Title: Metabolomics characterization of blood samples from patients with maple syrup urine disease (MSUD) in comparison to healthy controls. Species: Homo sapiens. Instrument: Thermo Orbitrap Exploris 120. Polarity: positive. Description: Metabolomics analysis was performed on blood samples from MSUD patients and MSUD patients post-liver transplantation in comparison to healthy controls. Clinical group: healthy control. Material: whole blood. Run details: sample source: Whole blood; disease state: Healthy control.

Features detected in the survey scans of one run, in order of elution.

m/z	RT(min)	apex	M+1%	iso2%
470.312	1.90	1.7e5	-	-
458.311	1.90	1.4e5	-	-
431.206	1.90	1.4e5	-	-
846.550	1.90	1.4e5	-	-
401.229	1.90	1.3e5	-	-
330.264	1.91	8.1e5	20	-
562.333	1.91	6.7e5	-	-
372.274	1.91	5.5e5	-	-
279.232	1.91	4.5e5	-	-
830.555	1.91	3.7e5	-	-
462.298	1.91	3.5e5	-	-
480.309	1.91	3.5e5	-	-
327.008	1.91	3.4e5	-	-
88.509	1.91	2.9e5	-	-
413.172	1.91	2.6e5	-	-
371.327	1.91	2.4e5	-	-
393.204	1.91	2.4e5	-	-
454.316	1.91	2.3e5	-	-
556.817	1.91	2.2e5	-	-
447.215	1.91	2.2e5	-	-
458.421	1.91	2.2e5	-	-
480.213	1.91	2.2e5	-	-
449.230	1.91	1.9e5	-	-
403.209	1.91	1.9e5	-	-
297.133	1.91	1.7e5	-	-
442.316	1.91	1.7e5	-	-
393.263	1.91	1.6e5	-	-
541.328	1.91	1.6e5	-	-
479.205	1.91	1.6e5	-	-
369.263	1.91	1.5e5	-	-
435.271	1.91	1.4e5	-	-
540.302	1.91	1.3e5	-	-
329.005	1.91	3.3e5	-	-
311.185	1.91	3.1e5	-	-
456.405	1.91	2.8e5	-	-
560.318	1.91	2.3e5	-	-
464.314	1.91	1.5e5	-	-
279.196	1.91	1.5e5	-	-
388.394	1.92	4.0e5	-	-
392.243	1.92	2.8e5	-	-
177.127	1.92	1.5e5	-	-
539.294	1.92	1.4e5	-	-
235.133	1.92	6.3e5	-	-
313.237	1.92	5.8e5	-	-
495.291	1.92	2.1e5	-	-
547.291	1.92	2.0e5	-	-
547.324	1.92	1.8e5	-	-
831.558	1.92	1.6e5	-	-
332.230	1.92	1.5e5	-	-
790.560	1.93	1.3e6	44	11
99.014	1.93	6.6e5	-	-
568.315	1.93	4.3e5	-	-
135.081	1.93	2.1e5	-	-
832.571	1.93	2.0e5	-	-
197.165	1.93	2.0e5	-	-
549.822	1.93	1.7e5	-	-
237.185	1.93	1.5e5	-	-
522.355	1.93	1.4e5	-	-
300.253	1.93	1.9e5	-	-
256.084	1.93	1.6e5	-	-
278.219	1.93	1.4e5	-	-
404.220	1.93	6.9e5	-	-
549.321	1.93	5.4e5	-	-
281.138	1.93	4.1e5	-	-
262.086	1.93	3.3e5	-	-
234.666	1.93	2.6e5	-	-
510.238	1.93	2.4e5	-	-
90.008	1.93	2.3e5	-	-
539.312	1.93	1.9e5	-	-
788.544	1.93	1.9e5	56	-
485.265	1.93	1.5e5	-	-
482.207	1.93	1.4e5	-	-
313.216	1.93	1.3e5	-	-
172.170	1.93	1.3e5	-	-
425.149	1.94	6.3e5	26	-
409.175	1.94	5.8e5	-	-
394.259	1.94	2.8e5	-	-
846.442	1.94	1.7e5	-	-
465.180	1.94	1.5e5	-	-
816.540	1.94	1.5e5	-	-
553.310	1.94	1.3e5	-	-
772.513	1.94	1.3e5	-	-
256.227	1.94	1.3e5	-	-
814.561	1.94	4.7e5	39	-
867.372	1.94	3.5e5	59	-
582.330	1.94	2.6e5	73	-
328.248	1.94	2.5e5	-	-
183.988	1.94	2.2e5	-	-
428.365	1.94	1.8e5	-	-
201.185	1.94	1.7e5	-	-
382.259	1.94	1.5e5	-	-
858.586	1.94	1.5e5	-	-
439.200	1.94	1.3e5	-	-
498.273	1.94	1.3e5	-	-
277.216	1.95	6.9e5	-	-
358.295	1.95	4.5e5	-	-
295.190	1.95	4.4e5	-	-
562.835	1.95	4.0e5	-	-
561.325	1.95	3.5e5	-	-
528.308	1.95	2.5e5	-	-
422.290	1.95	2.3e5	-	-
282.600	1.95	1.7e5	-	-
426.322	1.95	1.6e5	-	-
119.086	1.95	1.6e5	-	-
560.819	1.95	1.5e5	-	-
155.993	1.95	1.4e5	-	-
351.193	1.95	5.1e5	26	-
417.218	1.95	4.3e5	-	-
525.375	1.95	4.1e5	-	-
816.576	1.95	3.2e5	61	-
749.424	1.95	1.7e5	-	-
575.276	1.95	1.6e5	-	-
179.107	1.96	9.7e5	12	-
368.425	1.96	3.3e5	-	-
408.183	1.96	1.9e5	-	-
276.096	1.96	1.7e5	-	-
255.582	1.96	4.9e5	-	-
488.301	1.96	2.2e5	-	-
561.827	1.96	2.0e5	-	-
255.196	1.96	2.0e5	-	-
249.149	1.96	1.8e5	-	-
329.150	1.96	1.7e5	-	-
82.537	1.96	1.4e5	-	-
800.545	1.96	1.4e5	-	-
818.591	1.97	4.0e5	-	-
235.069	1.97	3.1e5	-	-
404.280	1.97	2.3e5	-	-
462.276	1.97	7.3e5	-	-
458.254	1.97	3.6e5	-	-
381.204	1.97	2.0e5	-	-
399.214	1.97	1.9e5	-	-
515.136	1.97	1.6e5	-	-
391.305	1.97	1.4e5	-	-
473.265	1.97	1.2e6	31	-
415.188	1.97	2.3e5	-	-
842.591	1.97	2.0e5	69	-
445.246	1.97	1.9e5	-	-
851.398	1.97	1.6e5	-	-
313.163	1.97	1.6e5	-	-
379.248	1.97	1.3e5	-	-
419.219	1.97	1.3e5	-	-
435.272	1.97	1.3e5	-	-
391.246	1.98	5.4e5	-	-
351.253	1.98	4.8e5	29	-
99.014	1.98	4.5e5	-	-
375.193	1.98	2.9e5	-	-
328.285	1.98	2.6e5	-	-
373.295	1.98	2.1e5	-	-
429.261	1.98	2.1e5	-	-
90.008	1.98	1.9e5	-	-
819.595	1.98	1.8e5	-	-
378.212	1.98	1.6e5	-	-
112.520	1.98	1.6e5	-	-
155.993	1.98	1.5e5	-	-
380.279	1.98	6.3e5	25	-
191.143	1.98	4.2e5	-	-
359.220	1.98	3.8e5	-	-
808.569	1.98	3.7e5	53	-
413.287	1.98	3.5e5	-	-
373.178	1.98	3.4e5	-	-
456.332	1.98	2.4e5	-	-
538.483	1.98	2.0e5	-	-
541.328	1.98	2.0e5	-	-
183.080	1.98	1.7e5	-	-
269.165	1.98	1.5e5	-	-
264.269	1.98	1.3e5	-	-
376.248	1.98	1.3e5	-	-
518.324	1.99	8.6e5	33	-
312.159	1.99	6.3e5	-	-
407.219	1.99	4.1e5	-	-
354.264	1.99	3.4e5	-	-
315.232	1.99	2.5e5	-	-
325.237	1.99	2.4e5	-	-
476.277	1.99	1.7e5	-	-
403.245	1.99	1.5e5	-	-
397.177	1.99	1.3e5	-	-
386.290	1.99	6.8e5	27	-
414.321	1.99	6.2e5	-	-
352.248	1.99	3.1e5	-	-
172.956	1.99	2.3e5	-	-
388.306	1.99	2.1e5	-	-
406.244	1.99	1.5e5	-	-
428.337	1.99	1.3e5	-	-
356.280	2.00	3.1e5	-	-
392.250	2.00	1.3e5	-	-
410.290	2.00	4.1e5	-	-
282.131	2.00	2.5e5	-	-
170.096	2.00	1.6e5	-	-
850.581	2.00	1.3e5	-	-
424.306	2.00	1.3e5	-	-
333.242	2.01	5.3e5	21	-
307.227	2.01	1.9e5	-	-
378.264	2.01	1.7e5	-	-
399.358	2.01	1.6e5	-	-
382.295	2.01	3.6e5	-	-
574.352	2.01	3.2e5	40	-
490.291	2.01	2.7e5	36	-
120.015	2.01	2.4e5	-	-
112.519	2.01	1.6e5	-	-
379.188	2.01	1.5e5	-	-
